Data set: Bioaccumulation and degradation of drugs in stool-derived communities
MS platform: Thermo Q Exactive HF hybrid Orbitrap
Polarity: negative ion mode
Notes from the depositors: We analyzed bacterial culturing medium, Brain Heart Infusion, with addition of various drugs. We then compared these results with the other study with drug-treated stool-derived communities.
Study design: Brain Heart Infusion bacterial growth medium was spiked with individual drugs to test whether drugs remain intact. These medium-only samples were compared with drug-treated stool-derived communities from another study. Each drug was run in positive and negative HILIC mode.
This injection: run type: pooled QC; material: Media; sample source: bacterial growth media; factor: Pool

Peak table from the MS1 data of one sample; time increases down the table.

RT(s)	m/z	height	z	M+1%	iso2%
20	100.933	1.2e6	-	-	-
20	299.919	9.4e5	1	9	-
20	144.923	9.1e5	-	-	-
20	187.941	8.8e5	-	-	-
20	173.926	8.8e5	-	-	-
20	173.104	4.6e5	-	-	-
20	169.928	4.6e5	-	-	-
20	232.931	4.5e5	1	20	-
20	362.876	3.5e5	1	32	-
20	163.897	3.0e5	-	-	-
20	117.928	2.9e5	-	-	-
20	129.936	2.8e5	-	-	-
20	218.929	2.8e5	-	-	-
20	150.941	2.4e5	-	-	-
20	229.937	2.3e5	-	-	-
20	134.046	2.2e5	-	-	-
20	221.903	2.2e5	-	-	-
20	146.965	2.1e5	-	-	-
20	116.920	1.8e5	-	-	-
20	119.907	1.6e5	-	-	-
20	207.931	1.5e5	-	-	-
20	101.933	1.5e5	-	-	-
20	233.930	1.3e5	-	-	-
21	257.035	6.3e5	-	-	-
21	282.959	3.4e5	-	-	-
21	231.033	3.4e5	-	-	-
21	240.911	2.2e5	-	-	-
21	277.021	1.5e5	-	-	-
21	259.030	1.4e5	-	-	-
21	215.033	1.3e5	-	-	-
21	192.928	1.3e5	-	-	-
21	197.963	1.3e5	-	-	-
21	408.834	1.5e6	1	13	23
21	258.916	3.6e5	-	-	-
21	180.899	2.5e5	-	-	-
21	135.970	2.5e5	-	-	-
21	140.985	1.6e5	-	-	-
21	180.973	1.6e5	-	-	-
21	248.961	1.5e5	-	-	-
22	203.002	5.7e5	-	-	-
